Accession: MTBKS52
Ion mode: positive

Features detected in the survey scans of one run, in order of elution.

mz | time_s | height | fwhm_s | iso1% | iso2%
594.587 | 920 | 7.1e1 | 13 | - | -
646.633 | 920 | 4.9e1 | 5 | - | -
518.468 | 920 | 3.3e1 | 5 | - | -
645.609 | 920 | 2.9e1 | 4 | - | -
627.170 | 920 | 1.1e1 | 6 | - | -
561.520 | 920 | 3.8e1 | 9 | - | -
642.585 | 920 | 3.7e1 | 4 | - | -
165.993 | 920 | 3.6e1 | 5 | - | -
589.553 | 920 | 3.5e1 | 14 | - | -
114.016 | 920 | 2.8e1 | 9 | - | -
584.605 | 920 | 2.4e1 | 7 | - | -
483.465 | 920 | 2.0e1 | 6 | - | -
185.990 | 920 | 1.4e1 | 4 | - | -
243.881 | 921 | 5.3e1 | 6 | - | -
468.454 | 921 | 3.2e1 | 4 | - | -
504.448 | 921 | 2.7e1 | 3 | - | -
442.434 | 921 | 1.3e1 | 4 | - | -
551.532 | 921 | 4.8e1 | 4 | - | -
581.577 | 921 | 4.1e1 | 6 | - | -
492.445 | 921 | 3.5e1 | 7 | 49 | -
556.573 | 921 | 3.5e1 | 4 | - | -
504.455 | 921 | 2.8e1 | 8 | - | -
639.662 | 921 | 2.7e1 | 8 | - | -
670.636 | 921 | 2.6e1 | 4 | - | -
100.957 | 921 | 2.5e1 | 9 | - | -
704.703 | 921 | 2.4e1 | 5 | - | -
587.543 | 921 | 2.4e1 | 4 | - | -
113.966 | 921 | 1.8e1 | 5 | - | -
685.646 | 921 | 1.7e1 | 7 | - | -
695.148 | 921 | 1.1e1 | 4 | - | -
546.501 | 922 | 6.6e1 | 20 | - | -
518.477 | 922 | 4.3e1 | 10 | - | -
523.496 | 922 | 3.5e1 | 6 | - | -
584.506 | 922 | 3.4e1 | 4 | - | -
514.534 | 922 | 2.7e1 | 9 | - | -
466.261 | 922 | 2.3e1 | 6 | - | -
117.959 | 922 | 2.3e1 | 4 | - | -
137.970 | 922 | 1.9e1 | 4 | - | -
490.439 | 922 | 1.9e1 | 10 | - | -
226.958 | 922 | 1.5e1 | 4 | - | -
338.341 | 922 | 1.4e1 | 5 | - | -
602.562 | 922 | 5.7e1 | 18 | - | -
581.589 | 922 | 4.0e1 | 9 | - | -
577.543 | 922 | 3.7e1 | 5 | - | -
497.494 | 922 | 2.3e1 | 8 | - | -
716.705 | 922 | 2.2e1 | 4 | - | -
486.500 | 922 | 2.1e1 | 4 | - | -
154.973 | 922 | 1.3e1 | 4 | - | -
540.546 | 923 | 7.3e1 | 18 | - | -
186.982 | 923 | 6.2e1 | 24 | - | -
532.477 | 923 | 5.9e1 | 5 | - | -
537.515 | 923 | 5.0e1 | 7 | - | -
525.518 | 923 | 4.4e1 | 13 | - | -
637.636 | 923 | 3.1e1 | 7 | - | -
471.327 | 923 | 2.5e1 | 4 | - | -
560.517 | 923 | 6.8e1 | 8 | - | -
563.539 | 923 | 4.2e1 | 4 | - | -
544.491 | 923 | 4.1e1 | 10 | - | -
605.583 | 923 | 3.7e1 | 6 | - | -
138.978 | 923 | 3.6e1 | 14 | - | -
541.563 | 923 | 2.6e1 | 5 | - | -
516.453 | 923 | 1.9e1 | 5 | - | -
708.716 | 923 | 1.8e1 | 9 | - | -
600.549 | 924 | 4.6e1 | 10 | - | -
658.622 | 924 | 4.4e1 | 15 | - | -
555.563 | 924 | 3.6e1 | 6 | - | -
185.986 | 924 | 1.3e1 | 5 | - | -
627.148 | 924 | 1.1e1 | 7 | - | -
636.646 | 924 | 6.5e1 | 8 | - | -
539.535 | 924 | 5.5e1 | 13 | - | -
631.595 | 924 | 3.6e1 | 9 | - | -
427.304 | 924 | 3.4e1 | 4 | - | -
672.633 | 924 | 3.3e1 | 4 | - | -
533.482 | 924 | 2.5e1 | 8 | - | -
500.519 | 924 | 2.4e1 | 5 | - | -
673.656 | 924 | 1.9e1 | 4 | - | -
568.571 | 925 | 6.7e1 | 16 | - | -
496.482 | 925 | 6.7e1 | 4 | - | -
650.651 | 925 | 5.6e1 | 7 | - | -
593.583 | 925 | 4.6e1 | 4 | - | -
535.510 | 925 | 3.3e1 | 4 | - | -
569.585 | 925 | 2.8e1 | 3 | - | -
499.512 | 925 | 2.1e1 | 3 | - | -
506.469 | 925 | 5.3e1 | 10 | - | -
115.965 | 925 | 4.9e1 | 18 | - | -
612.563 | 925 | 4.1e1 | 5 | - | -
674.653 | 925 | 4.0e1 | 11 | - | -
656.607 | 925 | 3.6e1 | 5 | - | -
575.522 | 925 | 3.4e1 | 5 | - | -
675.668 | 925 | 2.9e1 | 10 | - | -
706.731 | 925 | 2.2e1 | 8 | - | -
456.455 | 925 | 2.1e1 | 10 | - | -
147.931 | 925 | 1.1e1 | 4 | - | -
610.617 | 926 | 5.7e1 | 4 | - | -
664.670 | 926 | 4.9e1 | 7 | - | -
642.594 | 926 | 4.0e1 | 4 | - | -
635.627 | 926 | 3.7e1 | 8 | - | -
492.454 | 926 | 3.1e1 | 4 | - | -
653.656 | 926 | 2.4e1 | 5 | - | -
142.989 | 926 | 4.7e1 | 26 | - | -
383.277 | 926 | 4.6e1 | 11 | - | -
609.610 | 926 | 3.6e1 | 5 | - | -
679.691 | 926 | 2.7e1 | 3 | - | -
167.984 | 926 | 1.5e1 | 4 | - | -
102.507 | 926 | 1.3e1 | 12 | - | -
579.568 | 927 | 4.8e1 | 5 | - | -
605.570 | 927 | 3.9e1 | 5 | - | -
527.542 | 927 | 2.8e1 | 5 | - | -
313.911 | 927 | 1.6e1 | 6 | - | -
448.257 | 927 | 1.5e1 | 4 | - | -
113.517 | 927 | 1.4e1 | 10 | - | -
428.421 | 927 | 1.1e1 | 7 | - | -
624.633 | 927 | 6.4e1 | 9 | - | -
610.623 | 927 | 6.0e1 | 3 | - | -
661.641 | 927 | 3.3e1 | 3 | - | -
502.450 | 927 | 1.5e1 | 7 | - | -
481.460 | 927 | 1.5e1 | 5 | - | -
546.506 | 928 | 5.5e1 | 7 | - | -
530.464 | 928 | 3.5e1 | 11 | - | -
559.497 | 928 | 2.6e1 | 4 | - | -
687.662 | 928 | 2.0e1 | 4 | - | -
473.228 | 928 | 1.8e1 | 5 | - | -
701.690 | 928 | 1.3e1 | 4 | - | -
551.534 | 928 | 6.7e1 | 10 | - | -
646.621 | 928 | 6.0e1 | 11 | - | -
494.469 | 928 | 5.6e1 | 13 | 41 | -
558.501 | 928 | 4.6e1 | 14 | - | -
525.521 | 928 | 4.5e1 | 4 | - | -
673.647 | 928 | 2.1e1 | 3 | - | -
185.990 | 928 | 1.2e1 | 4 | - | -
491.442 | 928 | 1.1e1 | 4 | - | -
506.473 | 929 | 4.7e1 | 2 | - | -
313.267 | 929 | 2.9e1 | 6 | - | -
226.953 | 929 | 2.7e1 | 4 | - | -
338.334 | 929 | 2.1e1 | 9 | - | -
102.092 | 929 | 1.9e1 | 6 | - | -
703.691 | 929 | 1.7e1 | 5 | - | -
650.659 | 930 | 6.4e1 | 6 | - | -
616.572 | 930 | 5.9e1 | 5 | - | -
591.558 | 930 | 5.7e1 | 6 | - | -
614.560 | 930 | 5.3e1 | 12 | 63 | -
644.605 | 930 | 5.1e1 | 8 | - | -
484.492 | 930 | 3.9e1 | 5 | - | -
465.262 | 930 | 3.8e1 | 3 | - | -
728.700 | 930 | 1.9e1 | 3 | - | -
719.724 | 930 | 1.8e1 | 3 | - | -
574.524 | 930 | 6.5e1 | 7 | - | -
638.656 | 930 | 5.2e1 | 12 | - | -
572.529 | 930 | 4.8e1 | 3 | - | -
589.543 | 930 | 4.4e1 | 12 | - | -
243.886 | 930 | 4.1e1 | 8 | - | -
569.575 | 930 | 4.1e1 | 5 | - | -
628.592 | 930 | 3.7e1 | 6 | - | -
165.992 | 930 | 3.4e1 | 8 | - | -
692.707 | 930 | 3.1e1 | 5 | - | -
633.608 | 930 | 2.9e1 | 3 | - | -
598.635 | 930 | 2.6e1 | 8 | - | -
586.537 | 931 | 5.3e1 | 18 | - | -
666.688 | 931 | 4.7e1 | 6 | - | -
514.525 | 931 | 3.2e1 | 7 | - | -
629.584 | 931 | 3.0e1 | 7 | - | -
702.688 | 931 | 2.7e1 | 6 | - | -
183.964 | 931 | 1.4e1 | 3 | - | -
512.518 | 931 | 6.8e1 | 43 | - | -
496.489 | 931 | 5.8e1 | 4 | - | -
145.957 | 931 | 5.8e1 | 27 | - | -
593.573 | 931 | 5.3e1 | 7 | - | -
509.491 | 931 | 3.8e1 | 13 | - | -
243.881 | 931 | 3.8e1 | 5 | - | -
544.489 | 931 | 3.4e1 | 5 | - | -
670.621 | 931 | 3.3e1 | 6 | - | -
504.460 | 931 | 3.1e1 | 5 | - | -
680.705 | 931 | 2.8e1 | 6 | - | -
495.472 | 931 | 2.8e1 | 3 | - | -
547.503 | 931 | 2.3e1 | 4 | - | -
730.718 | 931 | 2.2e1 | 3 | - | -
471.467 | 931 | 1.3e1 | 4 | - | -
469.456 | 931 | 1.3e1 | 6 | - | -
582.594 | 932 | 6.9e1 | 12 | 51 | -
527.237 | 932 | 4.9e1 | 5 | - | -
480.456 | 932 | 4.3e1 | 11 | - | -
601.551 | 932 | 3.0e1 | 7 | - | -
718.728 | 932 | 2.0e1 | 4 | - | -
178.993 | 932 | 1.2e1 | 4 | - | -
520.483 | 932 | 6.9e1 | 14 | - | -
664.664 | 932 | 4.1e1 | 4 | 59 | -
535.508 | 932 | 4.1e1 | 11 | - | -
518.477 | 932 | 3.9e1 | 4 | - | -
651.646 | 932 | 3.5e1 | 5 | - | -
688.656 | 932 | 3.4e1 | 3 | - | -
509.485 | 932 | 2.5e1 | 5 | - | -
284.907 | 932 | 2.3e1 | 5 | - | -
507.467 | 932 | 2.2e1 | 5 | - | -
100.958 | 932 | 2.0e1 | 5 | - | -
140.960 | 932 | 1.3e1 | 4 | - | -
727.690 | 932 | 1.2e1 | 5 | - | -
596.612 | 933 | 6.6e1 | 6 | - | -
678.687 | 933 | 5.1e1 | 14 | - | -
581.590 | 933 | 5.0e1 | 5 | - | -
525.517 | 933 | 4.0e1 | 5 | - | -
146.983 | 933 | 3.9e1 | 13 | - | -
631.602 | 933 | 3.4e1 | 6 | - | -
497.479 | 933 | 2.7e1 | 3 | - | -
101.008 | 933 | 2.5e1 | 5 | - | -
529.556 | 933 | 1.9e1 | 4 | - | -
476.422 | 933 | 1.9e1 | 5 | - | -
464.423 | 933 | 1.8e1 | 3 | - | -
571.496 | 933 | 1.6e1 | 4 | - | -
701.648 | 933 | 1.3e1 | 5 | - | -
482.464 | 933 | 5.5e1 | 13 | - | -
658.632 | 933 | 4.6e1 | 3 | - | -
506.255 | 933 | 3.6e1 | 9 | - | -
136.022 | 933 | 2.0e1 | 5 | - | -
742.737 | 933 | 1.8e1 | 4 | - | -
579.559 | 934 | 5.3e1 | 7 | - | -
158.960 | 934 | 2.0e1 | 4 | - | -
117.962 | 934 | 1.7e1 | 9 | - | -
520.486 | 934 | 6.4e1 | 25 | 51 | -
591.568 | 934 | 5.2e1 | 13 | - | -
484.482 | 934 | 5.0e1 | 11 | - | -
447.262 | 934 | 3.2e1 | 3 | - | -
716.690 | 934 | 3.0e1 | 5 | - | -
627.574 | 934 | 2.3e1 | 8 | - | -
639.672 | 934 | 2.2e1 | 4 | - | -
708.711 | 934 | 2.0e1 | 4 | - | -
490.435 | 934 | 1.8e1 | 5 | - | -
768.742 | 934 | 1.1e1 | 3 | - | -
676.679 | 935 | 5.5e1 | 4 | - | -
573.515 | 935 | 3.2e1 | 3 | - | -
513.517 | 935 | 2.8e1 | 11 | - | -
720.723 | 935 | 1.9e1 | 10 | - | -
710.662 | 935 | 1.5e1 | 5 | - | -
662.650 | 935 | 6.0e1 | 27 | - | -
539.535 | 935 | 5.8e1 | 3 | - | -
223.986 | 935 | 5.5e1 | 8 | - | -
603.561 | 935 | 4.2e1 | 12 | - | -
472.489 | 935 | 2.1e1 | 6 | - | -
732.713 | 935 | 1.8e1 | 5 | - | -
501.511 | 935 | 1.1e1 | 5 | - | -
632.613 | 936 | 6.9e1 | 4 | - | -
645.606 | 936 | 3.1e1 | 7 | - | -
626.657 | 936 | 2.7e1 | 3 | - | -
599.524 | 936 | 1.9e1 | 4 | - | -
101.964 | 936 | 1.9e1 | 3 | - | -
531.458 | 936 | 1.6e1 | 6 | - | -
630.590 | 936 | 6.7e1 | 6 | - | -
718.702 | 936 | 3.3e1 | 3 | - | -
679.674 | 936 | 2.7e1 | 4 | - | -
567.566 | 937 | 6.4e1 | 23 | - | -
165.989 | 937 | 3.1e1 | 12 | - | -
558.494 | 937 | 4.3e1 | 4 | - | -
495.464 | 937 | 2.1e1 | 7 | - | -
114.015 | 937 | 1.9e1 | 5 | - | -
306.895 | 937 | 1.3e1 | 6 | - | -
188.978 | 937 | 1.1e1 | 4 | - | -
456.452 | 938 | 2.0e1 | 3 | - | -
162.907 | 938 | 1.1e1 | 3 | - | -
658.618 | 938 | 6.1e1 | 5 | - | -
506.478 | 938 | 4.7e1 | 8 | - | -
690.684 | 938 | 4.6e1 | 8 | - | -
544.483 | 938 | 3.4e1 | 6 | - | -
529.238 | 938 | 1.9e1 | 5 | - | -
728.692 | 938 | 1.7e1 | 5 | - | -
113.964 | 938 | 1.5e1 | 8 | - | -
551.541 | 939 | 4.9e1 | 4 | - | -
621.608 | 939 | 4.8e1 | 5 | - | -
223.994 | 939 | 4.3e1 | 3 | - | -
692.693 | 939 | 3.8e1 | 9 | - | -
527.244 | 939 | 2.6e1 | 6 | - | -
465.265 | 939 | 2.0e1 | 6 | - | -
680.719 | 939 | 2.0e1 | 3 | - | -
563.538 | 939 | 4.9e1 | 6 | - | -
647.629 | 939 | 4.8e1 | 19 | - | -
555.562 | 939 | 4.8e1 | 12 | - | -
572.512 | 939 | 4.7e1 | 6 | - | -
665.679 | 939 | 3.5e1 | 6 | - | -
471.337 | 939 | 2.8e1 | 4 | - | -
694.719 | 939 | 2.7e1 | 6 | - | -
605.578 | 940 | 5.1e1 | 11 | - | -
675.650 | 940 | 3.4e1 | 6 | - | -
478.451 | 940 | 2.5e1 | 4 | - | -
500.511 | 940 | 2.5e1 | 6 | - | -
140.961 | 940 | 2.1e1 | 7 | - | -
481.459 | 940 | 1.7e1 | 5 | - | -
493.465 | 940 | 1.7e1 | 4 | - | -
610.626 | 940 | 6.9e1 | 3 | - | -
668.607 | 940 | 3.9e1 | 8 | - | -
165.994 | 940 | 3.3e1 | 7 | - | -
701.675 | 940 | 2.7e1 | 7 | - | -
516.445 | 940 | 2.2e1 | 5 | - | -
514.437 | 940 | 1.5e1 | 4 | - | -
182.961 | 941 | 6.0e1 | 4 | - | -
569.583 | 941 | 5.0e1 | 11 | - | -
532.491 | 941 | 4.7e1 | 5 | - | -
385.357 | 941 | 2.5e1 | 5 | - | -
593.579 | 941 | 5.8e1 | 8 | - | -
617.582 | 941 | 5.5e1 | 13 | - | -
511.505 | 941 | 5.1e1 | 33 | - | -
484.476 | 941 | 3.9e1 | 7 | - | -
643.596 | 941 | 3.4e1 | 3 | - | -
577.548 | 942 | 5.6e1 | 7 | - | -
666.677 | 942 | 4.6e1 | 5 | - | -
706.699 | 942 | 3.7e1 | 5 | - | -
521.482 | 942 | 3.5e1 | 14 | - | -
470.467 | 942 | 3.2e1 | 8 | - | -
341.263 | 942 | 1.6e1 | 5 | - | -
369.298 | 942 | 1.6e1 | 5 | - | -
633.606 | 942 | 5.4e1 | 7 | - | -
651.648 | 942 | 4.9e1 | 4 | - | -
509.487 | 942 | 3.3e1 | 5 | - | -
185.115 | 942 | 1.4e1 | 6 | - | -
539.527 | 943 | 5.7e1 | 5 | - | -
674.660 | 943 | 5.4e1 | 9 | - | -
688.667 | 943 | 5.1e1 | 5 | - | -
542.553 | 943 | 5.0e1 | 7 | - | -
525.515 | 943 | 4.6e1 | 7 | - | -
556.565 | 943 | 4.2e1 | 2 | - | -
480.444 | 943 | 4.2e1 | 5 | - | -
702.675 | 943 | 3.7e1 | 4 | - | -
661.655 | 943 | 3.5e1 | 13 | - | -
115.967 | 943 | 2.7e1 | 4 | - | -
472.498 | 943 | 1.8e1 | 5 | - | -
308.896 | 943 | 1.2e1 | 5 | - | -
141.982 | 943 | 6.8e1 | 5 | - | -
546.502 | 943 | 5.7e1 | 5 | - | -
570.596 | 943 | 4.9e1 | 5 | - | -
684.641 | 943 | 3.9e1 | 6 | - | -
615.570 | 943 | 3.7e1 | 5 | - | -
659.629 | 943 | 3.2e1 | 9 | - | -
746.731 | 943 | 2.0e1 | 5 | - | -
655.587 | 943 | 1.9e1 | 6 | - | -
553.555 | 944 | 6.7e1 | 16 | - | -
563.531 | 944 | 5.9e1 | 8 | - | -
539.537 | 944 | 5.4e1 | 8 | - | -
628.572 | 944 | 4.5e1 | 5 | - | -
514.541 | 944 | 2.6e1 | 6 | - | -
508.488 | 944 | 7.2e1 | 9 | - | -
642.589 | 944 | 5.2e1 | 8 | - | -
692.709 | 944 | 4.8e1 | 8 | - | -
656.615 | 944 | 4.6e1 | 5 | - | -
631.593 | 944 | 3.8e1 | 15 | - | -
704.699 | 944 | 3.7e1 | 11 | - | -
497.491 | 944 | 3.3e1 | 18 | - | -
714.684 | 944 | 3.1e1 | 3 | - | -
573.514 | 944 | 2.7e1 | 4 | - | -
585.519 | 944 | 2.6e1 | 3 | - | -
486.510 | 944 | 2.4e1 | 5 | - | -
493.468 | 944 | 1.4e1 | 5 | - | -
581.581 | 945 | 5.9e1 | 11 | - | -
482.473 | 945 | 5.1e1 | 8 | - | -
572.522 | 945 | 5.0e1 | 4 | - | -
692.680 | 945 | 4.7e1 | 3 | - | -
226.957 | 945 | 3.8e1 | 10 | - | -
649.640 | 945 | 3.7e1 | 7 | - | -
430.909 | 945 | 2.8e1 | 7 | - | -
545.475 | 945 | 2.0e1 | 4 | - | -
663.468 | 945 | 1.9e1 | 5 | - | -
512.510 | 945 | 6.7e1 | 8 | - | -
589.545 | 945 | 4.8e1 | 5 | - | -
556.577 | 945 | 4.2e1 | 3 | - | -
686.650 | 945 | 3.8e1 | 6 | - | -
146.980 | 945 | 3.6e1 | 11 | - | -
528.552 | 945 | 2.5e1 | 2 | - | -
728.691 | 945 | 2.5e1 | 5 | - | -
516.469 | 945 | 2.3e1 | 4 | - | -
519.466 | 945 | 1.9e1 | 4 | - | -
515.354 | 945 | 1.6e1 | 6 | - | -
421.329 | 945 | 1.5e1 | 4 | - | -
605.578 | 946 | 5.4e1 | 6 | - | -
575.539 | 946 | 4.4e1 | 5 | - | -
527.540 | 946 | 3.3e1 | 7 | - | -
717.710 | 946 | 2.3e1 | 6 | - | -
571.474 | 946 | 1.2e1 | 3 | - | -
666.666 | 946 | 4.3e1 | 4 | - | -
685.651 | 946 | 2.7e1 | 13 | - | -
468.448 | 946 | 2.6e1 | 6 | - | -
613.529 | 946 | 2.6e1 | 3 | - | -
110.018 | 946 | 2.0e1 | 11 | - | -
599.510 | 946 | 1.9e1 | 5 | - | -
499.507 | 946 | 1.9e1 | 8 | - | -
471.480 | 946 | 1.2e1 | 6 | - | -
579.569 | 947 | 6.5e1 | 5 | - | -
496.487 | 947 | 5.6e1 | 6 | - | -
652.676 | 947 | 5.1e1 | 4 | - | -
629.573 | 947 | 3.3e1 | 3 | - | -
706.718 | 947 | 2.9e1 | 2 | - | -
102.090 | 947 | 1.7e1 | 5 | - | -
245.879 | 947 | 1.6e1 | 5 | - | -
559.375 | 947 | 1.1e1 | 4 | - | -
512.516 | 947 | 6.6e1 | 12 | - | -
586.530 | 947 | 5.8e1 | 9 | - | -
494.471 | 947 | 5.5e1 | 31 | - | -
656.608 | 947 | 4.2e1 | 3 | - | -
670.625 | 947 | 4.2e1 | 16 | - | -
492.450 | 947 | 3.5e1 | 9 | - | -
158.963 | 947 | 3.2e1 | 13 | - | -
504.456 | 947 | 2.5e1 | 7 | - | -
724.665 | 947 | 2.3e1 | 4 | - | -
456.463 | 947 | 1.8e1 | 6 | - | -
575.406 | 947 | 1.1e1 | 6 | - | -
